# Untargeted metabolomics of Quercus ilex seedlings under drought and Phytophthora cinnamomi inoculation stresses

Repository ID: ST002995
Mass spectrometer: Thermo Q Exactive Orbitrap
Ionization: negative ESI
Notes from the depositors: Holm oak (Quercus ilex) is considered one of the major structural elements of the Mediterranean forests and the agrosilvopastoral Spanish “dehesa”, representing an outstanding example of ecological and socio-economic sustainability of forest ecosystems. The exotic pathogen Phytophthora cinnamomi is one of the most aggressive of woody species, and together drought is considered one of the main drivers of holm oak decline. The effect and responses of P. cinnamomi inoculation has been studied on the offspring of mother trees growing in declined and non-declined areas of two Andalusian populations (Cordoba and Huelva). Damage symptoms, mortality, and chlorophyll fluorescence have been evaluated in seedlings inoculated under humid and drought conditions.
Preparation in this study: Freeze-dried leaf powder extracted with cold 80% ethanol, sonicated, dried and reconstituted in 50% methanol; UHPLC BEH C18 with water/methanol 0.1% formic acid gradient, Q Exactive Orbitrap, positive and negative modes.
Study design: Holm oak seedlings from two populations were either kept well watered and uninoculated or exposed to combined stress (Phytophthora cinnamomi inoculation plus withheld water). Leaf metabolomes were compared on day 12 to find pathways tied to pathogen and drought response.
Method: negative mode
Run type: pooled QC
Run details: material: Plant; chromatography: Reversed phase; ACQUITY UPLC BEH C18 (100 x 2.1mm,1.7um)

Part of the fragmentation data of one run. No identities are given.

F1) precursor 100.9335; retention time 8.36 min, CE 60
59.014 0.5, 73.029 0.9, 83.931 20.6, 100.934 100.0

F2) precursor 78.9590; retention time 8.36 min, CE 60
62.964 0.8, 78.959 100.0

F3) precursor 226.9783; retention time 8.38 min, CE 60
68.996 100.0, 78.959 51.6, 86.994 5.7, 102.989 10.5, 112.986 33.1, 130.984 16.5, 136.932 18.3, 158.979 7.8, 164.927 10.6, 180.922 6.7

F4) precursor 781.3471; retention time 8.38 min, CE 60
93.035 2.6, 99.926 9.2, 100.934 100.0, 115.921 27.7, 117.035 10.0, 130.944 27.8, 145.029 14.6, 183.045 2.2, 185.061 2.1, 227.035 4.5, 229.051 2.3, 255.030 4.7, 284.033 3.4, 285.041 26.9

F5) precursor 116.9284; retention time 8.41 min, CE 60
99.926 90.0, 116.929 100.0

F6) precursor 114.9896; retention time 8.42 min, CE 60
68.996 100.0, 69.999 3.0, 97.931 29.7, 99.926 3.9, 114.990 2.9

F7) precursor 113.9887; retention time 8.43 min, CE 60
68.996 100.0, 69.999 96.2, 113.989 4.3

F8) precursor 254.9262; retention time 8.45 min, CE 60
78.959 100.0, 112.986 3.2, 186.939 31.3

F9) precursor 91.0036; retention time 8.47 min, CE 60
55.632 86.6, 61.970 100.0, 82.106 93.8

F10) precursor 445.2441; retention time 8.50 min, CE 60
70.905 64.6, 123.910 79.3, 260.212 84.5, 344.208 100.0

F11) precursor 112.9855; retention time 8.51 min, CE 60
68.996 100.0, 112.986 2.6

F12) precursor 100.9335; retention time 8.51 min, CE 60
73.030 0.7, 83.931 18.3, 100.934 100.0

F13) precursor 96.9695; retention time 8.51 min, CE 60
78.959 100.0, 96.970 9.0

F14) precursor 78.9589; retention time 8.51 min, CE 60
62.964 0.7, 78.959 100.0

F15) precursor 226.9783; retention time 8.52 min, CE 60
62.964 2.2, 68.996 100.0, 70.999 3.9, 78.959 57.5, 86.994 5.5, 102.989 14.2, 112.986 33.8, 114.989 3.0, 130.984 17.6, 136.932 23.3, 158.979 6.6, 164.927 11.6, 180.922 10.6

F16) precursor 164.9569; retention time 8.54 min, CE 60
78.959 100.0, 96.970 53.1

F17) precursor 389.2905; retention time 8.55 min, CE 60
63.507 30.2, 64.886 31.9, 80.214 29.5, 91.462 100.0, 94.385 44.5, 108.440 37.9, 160.089 35.3, 223.017 36.9, 275.418 46.2

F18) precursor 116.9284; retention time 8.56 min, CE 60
99.926 96.5, 116.929 100.0

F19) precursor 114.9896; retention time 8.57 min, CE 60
68.996 100.0, 69.999 3.1, 97.931 30.2, 99.926 4.4, 114.990 3.2

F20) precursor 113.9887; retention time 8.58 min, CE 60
68.996 100.0, 69.999 91.5, 113.989 4.4

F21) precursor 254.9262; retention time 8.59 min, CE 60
78.959 100.0, 79.957 3.9, 112.986 3.0, 133.066 3.1, 186.939 30.9, 197.028 15.6

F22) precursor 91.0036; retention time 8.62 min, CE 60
58.377 80.1, 63.220 82.3, 64.792 75.8, 69.802 81.1, 74.670 100.0, 75.119 81.2, 77.573 78.2, 79.442 85.5, 85.066 82.6

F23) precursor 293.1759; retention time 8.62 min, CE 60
71.014 6.3, 148.053 30.4, 149.061 2.1, 164.084 4.0, 177.092 15.2, 177.128 2.2, 190.100 2.1, 192.116 7.7, 204.116 2.6, 205.124 29.9, 220.147 62.0, 221.155 100.0, 236.106 47.1

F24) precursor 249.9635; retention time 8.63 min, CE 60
58.991 7.1, 60.987 26.3, 68.996 100.0, 69.999 31.6, 112.986 40.7, 113.989 41.3, 154.974 18.8, 155.977 19.6

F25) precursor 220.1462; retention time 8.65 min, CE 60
144.952 5.6, 148.053 37.4, 177.074 5.0, 205.123 60.2, 220.147 100.0

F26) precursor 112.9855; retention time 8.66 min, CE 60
68.996 100.0, 112.986 2.2

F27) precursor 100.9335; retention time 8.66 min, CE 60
73.030 0.7, 83.931 19.0, 100.934 100.0

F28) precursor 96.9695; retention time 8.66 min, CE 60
78.959 100.0, 96.970 9.2

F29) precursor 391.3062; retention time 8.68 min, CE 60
78.959 100.0, 96.970 37.1, 149.034 4.4, 150.881 4.2, 186.939 20.6, 221.155 9.4, 235.932 4.7, 254.928 10.7, 277.248 5.0

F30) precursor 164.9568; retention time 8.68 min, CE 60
78.959 100.0, 96.970 51.1

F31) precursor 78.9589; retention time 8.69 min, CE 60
62.964 1.0, 78.959 100.0

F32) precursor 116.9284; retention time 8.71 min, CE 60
99.926 90.8, 116.929 100.0

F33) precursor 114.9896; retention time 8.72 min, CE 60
68.996 100.0, 69.999 3.0, 97.931 31.0, 99.926 3.8, 114.990 2.9

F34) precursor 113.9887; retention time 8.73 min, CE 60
68.996 100.0, 69.999 93.9, 113.989 5.1

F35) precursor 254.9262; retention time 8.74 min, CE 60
78.959 100.0, 79.957 4.2, 112.986 2.2, 184.002 4.2, 186.939 29.5, 197.028 5.3

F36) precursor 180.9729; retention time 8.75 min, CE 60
68.996 100.0, 78.959 2.2, 86.986 22.2, 112.986 47.4

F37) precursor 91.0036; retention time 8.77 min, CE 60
69.134 100.0

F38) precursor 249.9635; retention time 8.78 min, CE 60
58.992 6.3, 60.987 27.4, 68.996 100.0, 69.999 33.7, 112.986 41.6, 113.989 44.0, 154.974 22.3, 155.977 23.4

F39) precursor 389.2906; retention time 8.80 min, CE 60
73.019 46.7, 99.926 75.7, 110.976 100.0, 202.973 69.2, 380.982 71.7

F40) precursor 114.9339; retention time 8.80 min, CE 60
68.996 100.0, 69.999 2.8, 97.931 27.9, 99.926 3.2, 114.934 32.2

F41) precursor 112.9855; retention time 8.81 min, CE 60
68.996 100.0, 112.986 2.3

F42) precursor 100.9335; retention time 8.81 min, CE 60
73.030 0.6, 83.931 17.6, 100.934 100.0

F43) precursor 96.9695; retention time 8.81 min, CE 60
78.959 100.0, 96.970 8.9

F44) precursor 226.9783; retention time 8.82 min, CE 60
62.964 3.3, 68.996 100.0, 70.999 3.9, 78.959 65.1, 86.994 6.7, 96.970 2.1, 102.989 15.5, 112.986 36.2, 114.989 2.4, 130.984 19.8, 136.932 23.7, 158.978 9.6, 164.927 12.0, 180.922 11.8

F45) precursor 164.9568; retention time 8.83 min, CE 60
78.959 100.0, 96.970 50.1

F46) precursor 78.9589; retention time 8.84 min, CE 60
62.964 1.0, 78.959 100.0

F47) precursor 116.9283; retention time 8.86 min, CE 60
99.926 87.7, 116.929 100.0

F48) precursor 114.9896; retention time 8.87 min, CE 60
68.996 100.0, 69.999 3.0, 97.931 29.0, 99.926 4.4, 114.990 2.6

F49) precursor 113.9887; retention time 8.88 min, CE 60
68.996 100.0, 69.999 96.5, 113.989 4.6

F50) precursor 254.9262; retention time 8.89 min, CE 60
78.959 100.0, 79.957 3.6, 184.002 2.8, 186.939 29.7, 197.028 2.8

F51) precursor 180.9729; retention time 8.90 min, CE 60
68.996 100.0, 78.959 2.7, 86.986 21.3, 112.986 46.2

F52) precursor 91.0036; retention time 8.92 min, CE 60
54.484 100.0

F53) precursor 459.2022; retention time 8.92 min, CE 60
68.996 63.6, 78.959 100.0, 81.110 15.3, 112.985 21.3, 113.063 15.8, 127.096 16.1, 186.939 44.4, 243.186 16.4, 254.927 48.5, 283.029 17.2

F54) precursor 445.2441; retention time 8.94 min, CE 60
82.099 91.0, 103.924 87.4, 168.055 96.1, 181.901 83.6, 443.252 100.0

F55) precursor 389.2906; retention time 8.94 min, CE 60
73.090 30.1, 91.461 94.7, 112.298 28.1, 116.929 100.0, 148.461 32.5, 312.795 41.4

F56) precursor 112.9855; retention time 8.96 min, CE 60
68.996 100.0, 112.986 2.6

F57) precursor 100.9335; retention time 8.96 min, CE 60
73.030 0.6, 83.931 20.0, 100.934 100.0

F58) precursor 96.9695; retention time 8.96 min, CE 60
78.959 100.0, 96.970 9.2

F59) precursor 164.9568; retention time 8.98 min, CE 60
78.959 100.0, 96.970 54.5

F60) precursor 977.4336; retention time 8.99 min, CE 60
68.996 10.1, 84.991 2.7, 86.986 4.0, 112.986 100.0, 180.973 3.4, 487.344 3.7

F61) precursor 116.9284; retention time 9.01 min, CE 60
99.926 93.9, 116.929 100.0

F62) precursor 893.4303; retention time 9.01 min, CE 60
78.959 100.0, 96.970 83.7

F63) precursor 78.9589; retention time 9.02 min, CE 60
62.964 0.7, 78.959 100.0

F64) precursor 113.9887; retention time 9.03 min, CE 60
68.996 100.0, 69.999 94.9, 113.989 5.2

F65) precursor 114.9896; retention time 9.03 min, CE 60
68.996 100.0, 69.999 2.6, 97.931 27.0, 99.926 4.4

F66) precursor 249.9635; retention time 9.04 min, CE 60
58.992 6.9, 60.987 26.9, 68.996 100.0, 69.999 30.3, 78.959 2.2, 112.986 40.3, 113.989 43.5, 154.974 21.4, 155.977 18.9

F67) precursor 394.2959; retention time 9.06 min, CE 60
102.949 100.0, 144.024 57.0, 184.929 56.4, 242.090 58.1

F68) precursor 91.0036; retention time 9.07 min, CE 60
54.022 83.6, 59.518 79.4, 60.166 99.3, 76.250 100.0, 77.580 91.6, 81.940 92.3

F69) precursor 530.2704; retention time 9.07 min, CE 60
68.996 100.0, 112.986 39.1

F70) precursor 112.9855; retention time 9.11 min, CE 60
68.996 100.0, 112.986 2.8

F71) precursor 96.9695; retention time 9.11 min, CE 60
78.959 100.0, 96.970 8.9

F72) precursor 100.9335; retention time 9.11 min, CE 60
83.931 18.7, 100.934 100.0

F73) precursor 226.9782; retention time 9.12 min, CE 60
62.964 2.8, 68.996 100.0, 70.999 3.8, 78.959 55.8, 86.994 9.9, 102.989 21.6, 112.986 38.7, 114.989 3.4, 130.984 26.7, 136.932 21.3, 158.979 14.3, 164.927 12.1, 180.923 10.2

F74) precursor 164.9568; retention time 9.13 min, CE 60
78.959 100.0, 96.970 50.0
